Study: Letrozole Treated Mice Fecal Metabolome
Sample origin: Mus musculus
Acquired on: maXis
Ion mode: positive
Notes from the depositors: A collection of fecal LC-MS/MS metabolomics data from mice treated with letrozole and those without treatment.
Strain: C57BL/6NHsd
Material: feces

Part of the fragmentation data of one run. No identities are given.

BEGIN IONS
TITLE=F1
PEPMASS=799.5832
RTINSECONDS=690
115.0711 73
117.0875 40
133.0797 24
157.1191 69
159.1350 30
175.1307 100
186.1212 20
191.1251 19
215.1546 17
226.9482 31
233.1720 61
235.1520 18
291.2162 36
350.2608 16
362.9268 21
430.9089 31
492.3084 16
799.5887 25
END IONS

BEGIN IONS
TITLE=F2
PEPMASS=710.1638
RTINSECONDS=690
117.0861 16
133.0827 7
157.1198 16
175.1293 16
186.1223 14
194.1198 7
233.1737 19
291.2157 9
365.1349 100
366.1393 32
367.1389 7
405.2423 8
447.2876 7
463.2872 9
505.3344 9
563.3804 7
621.4161 10
679.4612 8
END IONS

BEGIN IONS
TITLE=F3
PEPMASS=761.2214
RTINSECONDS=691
117.0884 41
157.1190 30
175.1340 29
186.1224 32
215.1614 20
233.1739 100
262.2044 18
286.8557 18
291.2171 16
380.2430 22
409.2691 20
420.8851 22
445.2334 92
447.2928 20
563.3782 21
612.9110 16
621.4176 19
737.5051 22
END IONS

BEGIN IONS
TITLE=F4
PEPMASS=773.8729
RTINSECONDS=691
115.0742 32
117.0880 100
157.1191 50
159.1366 20
175.1297 40
215.1603 34
226.9515 19
233.1723 70
251.1877 20
291.2174 34
349.2599 20
419.2657 18
430.9141 19
447.2888 23
449.2683 18
622.4262 21
679.4791 19
770.5129 18
END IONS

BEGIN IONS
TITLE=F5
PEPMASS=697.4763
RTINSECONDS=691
117.0879 52
157.1188 48
175.1297 56
186.1205 38
215.1410 32
233.1715 49
291.2097 39
361.2181 31
381.1138 25
395.2501 33
438.2883 39
477.2959 29
482.3110 35
505.3382 35
651.4217 29
665.4501 29
679.4720 33
697.4709 100
END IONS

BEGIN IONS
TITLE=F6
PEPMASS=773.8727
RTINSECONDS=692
115.0716 49
117.0876 53
157.1186 66
159.1352 29
175.1319 54
191.1223 21
206.1391 20
216.1332 20
226.9511 38
233.1726 100
234.1691 22
243.1523 21
313.2016 23
371.2348 20
446.2839 20
505.3367 24
767.5037 25
771.8724 29
END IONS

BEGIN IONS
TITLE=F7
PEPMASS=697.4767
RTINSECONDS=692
115.0700 27
117.0907 27
157.1199 38
175.1293 58
215.1403 22
233.1738 32
234.1771 20
361.2203 20
381.1040 20
389.2533 29
424.7720 22
447.2912 33
448.2945 19
505.3404 22
535.3409 22
621.4183 22
679.4557 46
697.4745 100
END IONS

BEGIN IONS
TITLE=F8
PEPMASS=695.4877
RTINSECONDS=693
117.0877 73
157.1186 55
175.1291 88
215.1413 30
233.1723 100
244.1649 43
291.2132 41
419.2603 30
433.2796 31
447.2929 60
477.3042 34
505.3284 39
535.3473 50
563.3807 32
621.4222 43
622.4215 30
651.4281 36
679.4642 39
END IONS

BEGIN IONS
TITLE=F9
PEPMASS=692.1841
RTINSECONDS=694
115.0717 68
117.0865 74
147.0970 28
157.1183 49
175.1307 85
205.1395 35
215.1430 34
233.1730 100
291.2171 66
389.2471 45
419.2560 41
447.2920 40
477.3108 48
505.3292 33
563.3797 53
593.3922 33
621.4181 46
679.4590 53
END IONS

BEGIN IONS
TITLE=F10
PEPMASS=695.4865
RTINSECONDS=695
99.0770 35
115.0728 52
117.0856 73
157.1207 45
175.1294 100
233.1725 94
291.2134 46
361.2234 28
389.2559 35
419.2605 31
447.2907 58
477.3038 33
505.3374 39
506.3402 32
563.3731 47
593.3843 25
651.4253 42
679.4617 32
END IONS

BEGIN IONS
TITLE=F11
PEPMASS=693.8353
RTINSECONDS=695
115.0719 35
117.0875 59
157.1204 54
175.1294 100
215.1454 23
233.1716 92
273.1846 28
291.2158 30
337.1049 28
419.2650 23
447.2889 34
453.8012 27
477.3078 33
505.3355 61
563.3823 33
593.3864 24
621.4198 34
679.4631 36
END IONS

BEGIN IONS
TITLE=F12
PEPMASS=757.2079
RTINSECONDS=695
99.0772 42
117.0871 59
157.1184 26
175.1302 100
177.1160 23
215.1436 15
224.1683 17
233.1712 61
291.2164 34
388.2422 21
445.2311 49
447.2937 16
486.8177 16
563.3719 17
593.3873 18
621.4200 22
709.4777 18
737.5022 17
END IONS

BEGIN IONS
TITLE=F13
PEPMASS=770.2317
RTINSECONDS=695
117.0863 72
133.0815 22
157.1200 39
175.1292 97
215.1577 28
233.1722 100
291.2162 18
337.1052 16
361.2168 16
362.9237 32
373.2310 15
407.2962 20
430.9153 33
505.3336 16
563.3726 26
679.4515 25
738.4907 18
753.5132 15
END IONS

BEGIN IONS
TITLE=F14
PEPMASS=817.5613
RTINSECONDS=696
87.0373 17
99.0765 16
115.0760 27
117.0876 100
133.0838 19
157.1190 41
175.1288 97
233.1738 62
239.1404 17
291.2194 21
459.8054 20
505.3322 23
607.3840 23
621.4133 17
636.4136 21
795.5496 27
815.5693 19
817.5661 24
END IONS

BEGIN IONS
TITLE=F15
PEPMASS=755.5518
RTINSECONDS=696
115.0685 17
117.0864 60
147.1024 15
157.1172 61
175.1290 61
233.1721 100
291.2132 15
293.1950 20
297.1875 24
377.2120 16
389.2424 15
409.2847 16
445.2332 20
447.2951 17
460.2794 17
490.3283 15
505.3318 18
680.4677 15
END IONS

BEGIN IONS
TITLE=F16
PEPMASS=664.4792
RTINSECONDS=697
117.0874 59
157.1166 16
175.1299 100
186.1199 25
206.1334 18
226.9478 61
233.1720 40
327.1972 16
337.0989 24
377.2108 15
407.2216 16
445.2789 20
447.3046 22
505.3353 18
519.3318 17
563.3746 19
582.3503 17
662.7844 22
END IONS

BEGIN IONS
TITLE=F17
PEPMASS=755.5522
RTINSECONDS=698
115.0748 27
117.0870 100
133.0818 19
157.1192 27
175.1283 53
177.1111 17
206.1434 22
215.1433 17
233.1720 86
291.2139 33
302.7087 17
419.2647 25
443.8063 17
445.2353 33
463.2882 18
525.3487 17
579.3681 20
737.5012 17
END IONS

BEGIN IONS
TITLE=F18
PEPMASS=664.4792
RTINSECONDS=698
117.0863 51
157.1195 30
175.1302 74
177.1109 23
186.1205 16
215.1598 21
226.9482 100
233.1750 43
291.2147 18
325.2090 22
331.2117 14
371.2361 20
418.2398 14
447.2882 15
453.2828 18
563.3774 27
599.8829 14
621.4104 15
END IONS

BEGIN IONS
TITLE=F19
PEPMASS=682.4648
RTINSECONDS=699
175.1301 3
233.1730 3
337.1040 46
338.1069 19
365.1345 100
366.1372 39
367.1375 6
431.2834 2
467.3076 2
505.3298 3
621.4236 3
682.4645 10
END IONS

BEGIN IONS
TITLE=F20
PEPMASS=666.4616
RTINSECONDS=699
117.0891 41
157.1191 58
215.1432 28
226.9503 100
233.1726 53
234.1760 20
273.1800 46
291.2122 20
313.1986 27
337.1018 36
353.0790 24
365.1206 20
389.2524 22
438.2841 27
447.2936 23
563.3732 31
621.4205 49
664.4647 20
END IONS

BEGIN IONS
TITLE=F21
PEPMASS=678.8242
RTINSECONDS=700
117.0872 2
175.1307 3
226.9487 2
233.1707 4
337.1021 49
338.1056 9
365.1335 100
366.1368 18
367.1377 4
END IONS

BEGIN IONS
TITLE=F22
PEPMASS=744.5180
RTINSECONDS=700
99.0742 18
117.0871 50
157.1182 36
175.1297 61
215.1593 24
226.9475 24
233.1722 100
273.6944 20
291.2176 24
294.9329 17
313.1945 21
371.2363 20
391.2345 16
419.2566 19
477.2974 25
487.3142 23
719.5281 16
742.2054 16
END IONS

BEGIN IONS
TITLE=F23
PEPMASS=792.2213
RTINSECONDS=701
99.0759 24
115.0716 12
117.0870 32
157.1179 21
175.1268 35
191.1231 12
226.9476 22
233.1728 29
291.2155 14
295.1928 12
419.2535 19
447.2836 16
505.3331 19
506.3280 12
789.5226 43
789.8619 100
790.1952 76
790.5379 28
END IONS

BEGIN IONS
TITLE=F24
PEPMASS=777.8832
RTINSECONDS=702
117.0895 16
157.1180 22
175.1290 38
226.9552 22
233.1737 38
234.1754 18
235.1564 26
255.1600 17
340.2311 21
389.2491 19
433.2763 27
447.2897 18
679.4517 17
774.8566 41
775.1871 100
775.5239 62
775.8608 38
776.2118 17
END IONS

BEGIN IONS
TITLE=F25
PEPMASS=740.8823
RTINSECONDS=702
117.0881 100
135.0990 18
157.1192 81
175.1280 84
195.1431 29
215.1582 20
233.1713 83
291.2105 23
313.2154 20
380.2465 21
389.2511 15
427.2475 18
429.2782 19
457.3095 16
507.3150 24
563.3649 19
607.3979 18
681.4338 15
END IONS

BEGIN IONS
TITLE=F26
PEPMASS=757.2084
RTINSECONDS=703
99.0748 20
108.0822 25
115.0703 28
117.0863 65
133.0807 22
157.1185 73
159.1327 21
175.1297 100
186.1215 24
233.1724 85
291.2161 44
309.2247 20
445.2299 37
505.3413 20
551.3375 20
563.3704 28
621.4209 23
737.5011 28
END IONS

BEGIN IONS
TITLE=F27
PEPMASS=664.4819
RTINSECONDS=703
115.0717 46
117.0879 59
137.1033 32
157.1186 46
175.1285 100
186.1205 45
215.1603 31
226.9489 85
233.1728 93
251.1808 28
291.2132 67
337.1019 36
389.2581 50
409.2620 33
447.2845 72
505.3321 58
563.3716 60
621.4220 48
END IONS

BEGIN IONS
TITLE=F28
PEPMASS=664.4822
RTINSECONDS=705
117.0860 66
157.1183 45
175.1288 100
226.9503 39
233.1748 73
244.1622 22
291.2120 27
331.2142 21
337.1032 25
353.0787 32
380.2465 27
389.2499 54
409.2722 27
438.7848 21
447.2906 65
505.3365 33
563.3791 60
621.4267 36
END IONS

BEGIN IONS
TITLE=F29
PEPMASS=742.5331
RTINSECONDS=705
99.0754 21
115.0696 36
117.0872 70
157.1177 67
175.1295 62
216.1293 24
226.9520 34
233.1741 100
291.2145 25
331.2181 23
349.2556 41
381.2320 29
389.2476 22
447.2927 25
507.3089 24
624.4012 23
679.4532 37
739.4849 27
END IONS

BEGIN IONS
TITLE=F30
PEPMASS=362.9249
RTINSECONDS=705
90.9728 11
105.0272 100
106.0840 13
120.0829 7
158.9579 7
163.0701 43
164.0763 7
210.0664 5
213.0095 9
223.1305 6
243.0963 8
278.1593 8
304.1179 8
343.1550 7
END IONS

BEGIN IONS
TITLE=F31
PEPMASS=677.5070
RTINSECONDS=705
117.0859 4
175.1301 6
226.9499 2
233.1718 4
337.1031 46
338.1050 8
365.1347 100
366.1386 17
491.3165 2
665.4418 3
END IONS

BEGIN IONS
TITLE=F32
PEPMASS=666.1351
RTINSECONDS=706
117.0862 84
157.1202 55
175.1289 100
186.1210 48
215.1429 52
226.9506 42
233.1721 78
313.1985 23
331.2096 32
380.2452 26
389.2498 45
409.2626 30
438.2896 40
447.2880 64
448.2919 23
505.3399 46
563.3741 61
621.4199 55
END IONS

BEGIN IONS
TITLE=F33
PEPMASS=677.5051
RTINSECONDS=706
117.0864 3
175.1303 5
233.1729 3
291.2141 2
337.1017 44
338.1031 8
365.1340 100
366.1372 18
447.2890 4
491.3176 2
505.3330 3
549.3571 2
621.4227 2
END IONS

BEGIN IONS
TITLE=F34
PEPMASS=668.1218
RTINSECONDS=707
117.0870 48
157.1172 39
175.1297 61
226.9500 93
233.1692 42
244.1624 35
302.2037 49
313.1979 42
389.2470 67
409.2697 40
438.2840 58
447.2882 100
467.3068 39
496.3260 35
505.3353 71
563.3760 37
621.4247 53
668.1240 89
END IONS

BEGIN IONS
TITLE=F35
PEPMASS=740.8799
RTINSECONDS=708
99.0764 26
115.0726 24
117.0861 100
133.0871 18
137.1023 16
157.1186 40
158.1179 17
175.1297 95
226.9485 28
233.1711 62
291.2206 16
333.1890 16
349.2568 20
409.2776 19
419.2635 17
563.3706 17
621.4227 19
679.4547 22
END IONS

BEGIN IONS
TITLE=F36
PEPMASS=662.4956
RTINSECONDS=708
99.0739 32
115.0714 32
117.0880 67
157.1180 84
175.1303 100
186.1189 36
233.1730 71
273.1857 23
291.2145 40
313.1994 43
349.2544 28
389.2483 71
409.2592 21
438.2880 31
447.2912 75
505.3315 56
563.3759 40
621.4193 62
END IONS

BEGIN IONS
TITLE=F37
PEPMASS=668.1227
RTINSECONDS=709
117.0873 17
157.1170 21
175.1291 33
186.1201 33
226.9499 35
233.1728 44
267.1721 18
351.2262 24
389.2534 27
438.2905 28
447.2939 57
467.3082 21
505.3305 50
506.3344 26
563.3715 18
564.3810 23
621.4166 56
668.1196 100
END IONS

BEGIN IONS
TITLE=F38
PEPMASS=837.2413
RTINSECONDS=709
87.0395 22
101.0911 19
108.0829 19
117.0880 48
157.1236 59
159.1323 18
175.1287 100
186.1183 25
192.1557 27
233.1729 84
253.1587 20
291.2130 45
362.9249 16
430.9178 17
679.4533 18
834.9216 16
835.5859 52
837.2438 37
END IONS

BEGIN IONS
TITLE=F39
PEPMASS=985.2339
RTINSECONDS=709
115.0709 33
117.0880 90
157.1204 36
175.1299 95
176.1340 42
233.1698 67
244.1600 45
262.1920 30
273.1836 38
291.2168 55
299.7240 100
360.2451 32
418.2803 41
447.3145 63
465.3438 33
483.3597 40
737.4968 44
985.2451 77
END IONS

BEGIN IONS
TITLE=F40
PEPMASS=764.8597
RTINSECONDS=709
117.0867 66
157.1192 35
175.1312 62
233.1732 79
273.1854 25
291.2148 32
380.2416 29
389.2505 35
447.2910 69
467.3057 49
505.3299 32
506.3329 30
563.3782 32
564.3787 31
679.4619 39
760.8436 36
761.1703 33
764.8569 100
END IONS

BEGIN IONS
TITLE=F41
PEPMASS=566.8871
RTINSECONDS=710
86.0775 8
90.9730 11
158.9610 37
184.8830 8
198.9650 9
218.0950 9
226.9483 100
227.9515 7
282.2788 12
295.8891 11
300.3080 7
310.3221 10
337.0493 8
357.1968 7
365.1328 9
426.2527 9
509.3170 8
564.9233 9
END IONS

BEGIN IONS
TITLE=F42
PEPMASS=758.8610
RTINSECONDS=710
99.0753 32
115.0717 28
117.0875 68
157.1198 59
175.1284 100
186.1197 49
215.1410 34
233.1725 94
273.1848 30
291.2145 50
302.2032 21
445.2329 23
447.2960 37
505.3311 25
563.3764 23
621.4205 29
679.4604 38
737.4980 28
END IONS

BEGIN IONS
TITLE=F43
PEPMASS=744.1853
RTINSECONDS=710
115.0710 31
117.0870 100
157.1176 54
175.1314 81
215.1607 26
226.9491 29
233.1732 69
234.1790 23
235.1563 26
291.2159 44
381.2290 25
389.2509 44
488.3257 22
505.3413 30
563.3744 41
679.4595 31
738.5018 29
739.4957 35
END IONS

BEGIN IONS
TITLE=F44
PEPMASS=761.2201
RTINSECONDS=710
117.0861 54
157.1202 45
175.1306 100
186.1203 35
233.1714 74
244.1661 24
389.2531 44
429.2826 27
438.2862 27
445.2332 24
447.2905 30
496.8346 25
505.3324 35
563.3715 30
621.4163 26
679.4534 24
737.5051 27
738.5048 23
END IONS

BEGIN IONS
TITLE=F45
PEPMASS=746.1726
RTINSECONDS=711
115.0724 17
117.0870 38
157.1202 24
175.1298 57
206.1355 22
226.9477 31
233.1705 34
273.1808 22
380.2350 16
409.2656 17
468.3056 20
477.3074 19
505.3344 19
507.3103 15
508.3179 21
679.4622 20
709.4725 17
746.1721 100
END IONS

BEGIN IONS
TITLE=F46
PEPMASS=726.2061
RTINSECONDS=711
99.0774 23
115.0699 25
117.0870 70
137.1050 19
157.1190 49
175.1286 54
195.1435 19
226.9482 18
233.1698 100
337.1097 21
447.2906 27
463.2859 19
511.3378 23
535.3455 21
563.3711 23
637.4223 18
679.4493 27
695.4598 22
END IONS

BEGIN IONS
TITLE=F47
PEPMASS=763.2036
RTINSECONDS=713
117.0876 100
157.1165 56
175.1290 54
186.1230 35
215.1437 42
233.1729 89
244.1614 37
273.1825 45
389.2532 39
409.2614 52
438.2907 35
447.2922 40
505.3290 43
563.3763 54
621.4246 37
760.1781 62
760.5076 88
760.8503 54
END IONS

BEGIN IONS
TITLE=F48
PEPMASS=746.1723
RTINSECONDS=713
117.0872 63
157.1182 40
175.1310 66
195.1445 25
215.1445 46
226.9493 36
233.1711 74
291.2159 26
313.1953 25
389.2439 24
449.2701 26
621.4194 31
623.4030 31
679.4654 44
680.4581 30
681.4365 41
739.4818 31
746.1744 100
END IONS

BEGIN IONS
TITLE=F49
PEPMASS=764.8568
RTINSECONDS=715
117.0865 44
157.1192 100
175.1303 98
226.9490 52
233.1748 70
273.1876 35
389.2549 38
409.2676 40
438.2747 39
447.2921 75
467.3054 46
505.3421 50
554.3635 55
563.3859 44
564.3811 35
679.4559 65
737.5107 52
764.8557 77
END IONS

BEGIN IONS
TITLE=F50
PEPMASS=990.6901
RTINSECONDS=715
117.0866 32
157.1176 25
175.1295 47
215.1407 27
233.1742 17
302.2065 16
331.2274 18
369.2521 15
505.3436 18
621.4193 16
679.4550 16
737.5064 29
853.5820 20
987.2062 40
987.7162 100
988.2130 96
988.7053 30
990.6820 81
END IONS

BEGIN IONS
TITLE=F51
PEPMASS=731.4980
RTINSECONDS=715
115.0718 25
117.0883 28
157.1205 57
175.1292 44
226.9474 26
233.1726 51
244.1670 25
405.2473 25
447.2875 45
504.3307 29
505.3277 22
533.3485 28
563.3726 39
621.4135 24
679.4502 27
695.4510 35
709.4626 23
731.4934 100
END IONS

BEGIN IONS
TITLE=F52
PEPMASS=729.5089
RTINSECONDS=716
115.0717 21
117.0858 51
157.1177 23
175.1302 82
233.1708 100
249.1649 26
291.2147 21
388.2446 40
405.2416 34
447.2996 30
463.2834 32
521.3342 23
561.3511 20
563.3787 20
621.4198 22
695.4532 20
723.4739 28
729.5082 31
END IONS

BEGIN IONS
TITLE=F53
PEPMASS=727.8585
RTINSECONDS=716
115.0723 46
117.0863 78
137.1038 29
157.1169 39
175.1294 94
215.1620 30
233.1729 100
291.2198 36
310.1990 26
447.2919 35
505.3405 36
533.3455 21
563.3746 29
621.4061 23
637.4094 34
679.4581 32
680.4599 21
695.4431 23
END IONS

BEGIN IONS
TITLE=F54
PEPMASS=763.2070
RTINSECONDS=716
117.0868 57
157.1186 49
175.1290 62
186.1200 49
215.1548 45
233.1720 65
273.1859 44
389.2520 52
445.2293 34
447.2913 61
467.3080 43
505.3314 44
563.3692 53
621.4216 68
737.5042 56
760.5084 67
760.8466 100
761.1776 41
END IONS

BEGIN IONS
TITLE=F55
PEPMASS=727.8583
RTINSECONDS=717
99.0750 23
115.0714 31
117.0856 73
157.1194 53
175.1286 100
186.1228 44
209.1359 24
215.1437 23
233.1718 80
291.2141 27
405.2424 29
447.2883 26
463.2830 22
475.3031 23
521.3351 29
621.4163 26
679.4591 32
695.4551 33
END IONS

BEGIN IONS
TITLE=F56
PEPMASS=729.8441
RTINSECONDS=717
117.0864 54
157.1197 100
166.1237 25
175.1285 76
186.1230 42
215.1393 25
233.1701 74
273.1834 29
281.1855 27
291.2177 36
405.2422 37
446.2870 32
447.2858 33
504.3276 44
505.3344 31
521.3289 28
563.3785 44
637.4229 27
END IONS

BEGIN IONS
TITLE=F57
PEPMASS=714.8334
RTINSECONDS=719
115.0708 53
117.0874 55
157.1181 51
175.1303 100
177.1071 19
205.1407 22
233.1723 40
291.2159 31
331.2171 19
419.2619 28
477.2986 30
482.3160 25
505.3316 23
511.3285 20
621.4120 27
651.4315 29
679.4590 25
709.4707 22
END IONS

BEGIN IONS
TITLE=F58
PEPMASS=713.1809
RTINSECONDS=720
101.0918 29
115.0710 30
117.0858 59
133.0832 21
157.1182 42
175.1293 100
186.1195 29
233.1734 71
291.2103 23
302.2045 20
419.2607 25
424.2677 23
447.2907 32
491.3208 23
505.3385 21
535.3408 20
651.4230 25
709.4716 34
END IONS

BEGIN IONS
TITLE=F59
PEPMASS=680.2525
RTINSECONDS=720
337.1023 44
338.1066 10
365.1335 100
366.1361 23
367.1398 3
END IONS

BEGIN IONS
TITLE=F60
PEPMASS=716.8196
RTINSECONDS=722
115.0689 25
117.0884 27
175.1299 29
201.1241 19
233.1739 27
291.2189 48
331.2240 18
366.2361 21
395.2501 18
409.2701 18
438.7969 21
447.2932 23
453.2878 38
467.3015 20
482.3092 23
593.3841 19
622.4226 24
716.8178 100
END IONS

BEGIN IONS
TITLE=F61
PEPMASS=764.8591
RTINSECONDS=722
117.0855 50
157.1210 42
175.1316 52
186.1209 24
233.1723 41
291.2155 23
380.2480 29
389.2475 23
447.2866 33
467.3107 31
467.8093 22
505.3270 23
525.3496 32
563.3755 24
564.3762 29
621.4234 27
679.4545 27
764.8535 100
END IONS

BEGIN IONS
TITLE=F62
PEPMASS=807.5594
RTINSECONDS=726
87.0384 16
99.0731 16
115.0713 47
117.0874 100
157.1174 59
159.1334 17
175.1302 92
215.1537 16
233.1718 99
234.1726 20
235.1595 17
270.7097 18
291.2158 25
310.2058 22
419.2601 16
447.2998 17
565.3529 18
679.4536 21
END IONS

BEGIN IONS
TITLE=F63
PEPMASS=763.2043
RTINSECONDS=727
99.0755 30
117.0876 58
157.1174 50
175.1286 100
186.1205 41
233.1709 89
244.1616 30
291.2152 41
409.2648 29
447.2959 48
467.3075 52
467.8104 29
505.3315 46
563.3715 43
621.4093 49
679.4540 41
737.4927 39
760.8369 33
END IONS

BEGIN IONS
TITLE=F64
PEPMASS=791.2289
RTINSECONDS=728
99.0751 18
101.0911 17
115.0715 29
117.0870 77
133.0818 14
157.1179 58
159.1354 24
175.1301 100
206.1381 12
233.1730 60
349.2538 14
417.2459 12
422.7793 13
449.3052 12
505.3280 19
711.4455 14
765.1851 18
791.2288 12
END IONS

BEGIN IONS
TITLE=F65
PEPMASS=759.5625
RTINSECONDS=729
115.0693 53
117.0852 51
157.1219 73
175.1299 100
215.1415 25
226.9489 28
233.1708 96
235.1541 24
244.1597 45
291.2126 31
389.2470 52
409.2614 30
438.2872 27
445.2311 64
447.2899 52
505.3379 28
691.5411 49
737.4962 31
END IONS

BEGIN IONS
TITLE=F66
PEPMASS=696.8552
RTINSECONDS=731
115.0705 39
117.0865 100
157.1223 33
166.1232 20
175.1296 55
215.1640 23
226.9530 25
233.1733 44
291.2123 26
337.1044 32
375.2313 30
389.2527 20
433.2779 19
447.2836 28
505.3374 39
563.3727 19
607.4039 27
665.4500 29
END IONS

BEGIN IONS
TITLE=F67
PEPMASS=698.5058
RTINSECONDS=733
115.0726 43
117.0863 54
157.1194 64
175.1311 100
215.1403 45
226.9492 46
233.1727 54
337.1046 34
362.9251 26
433.2765 27
447.2890 32
460.3015 40
491.3130 38
505.3327 27
549.3599 31
563.3747 37
607.3973 26
679.4547 45
END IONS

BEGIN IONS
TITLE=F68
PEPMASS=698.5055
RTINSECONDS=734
115.0713 39
117.0867 53
157.1188 37
175.1283 74
215.1402 26
215.1561 22
226.9495 47
233.1725 100
291.2183 28
371.2397 21
433.2766 38
447.2951 36
491.3175 26
505.3300 37
549.3578 31
563.3731 26
621.4149 24
679.4499 52
END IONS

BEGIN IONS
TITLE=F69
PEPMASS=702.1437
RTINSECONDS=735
115.0697 26
157.1184 24
175.1320 54
226.9492 36
233.1718 49
273.1826 21
362.9300 31
375.2317 21
389.2548 20
409.2650 30
430.9147 20
433.2732 24
447.2903 20
525.3481 19
621.4210 30
666.4473 19
679.4594 25
702.1381 100
END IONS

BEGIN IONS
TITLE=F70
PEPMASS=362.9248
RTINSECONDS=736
90.9722 12
105.0295 100
106.0361 9
107.0321 7
158.9586 18
159.0341 7
163.0500 6
163.0752 14
164.0718 7
243.0961 7
293.1331 8
324.1609 5
361.1888 8
END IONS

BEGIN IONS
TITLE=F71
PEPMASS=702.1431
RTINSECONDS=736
117.0862 21
175.1309 37
186.1189 22
226.9478 33
233.1713 58
362.9237 30
402.2571 26
409.2568 24
430.9112 46
433.2740 33
489.3160 22
491.3221 22
518.3410 25
607.3907 28
621.4176 22
665.4412 30
679.4498 22
702.1416 100
END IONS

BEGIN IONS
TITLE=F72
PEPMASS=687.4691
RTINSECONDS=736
117.0860 78
157.1192 67
175.1289 100
186.1179 55
215.1423 38
233.1721 42
313.2681 38
380.2374 35
389.2473 72
409.2641 51
438.2817 59
447.2882 59
505.3359 71
506.3460 37
563.3809 43
621.4165 80
679.4570 100
687.4639 99
END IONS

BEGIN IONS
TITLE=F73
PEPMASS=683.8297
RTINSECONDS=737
117.0860 54
157.1192 32
175.1287 77
186.1215 24
233.1705 62
244.1614 29
291.2141 21
337.1027 49
338.1036 60
339.1115 29
365.1349 81
366.1364 100
389.2501 26
447.2927 55
467.3068 21
505.3286 39
563.3714 32
679.4596 47
END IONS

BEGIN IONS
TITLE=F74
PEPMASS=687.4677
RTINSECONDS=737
87.0396 33
117.0873 45
175.1294 62
186.1223 32
233.1714 94
244.1613 31
291.2139 31
389.2519 46
409.2628 43
409.7687 31
438.2877 32
447.2927 71
505.3307 43
563.3748 32
621.4202 53
679.4549 49
680.4554 32
687.4672 100
END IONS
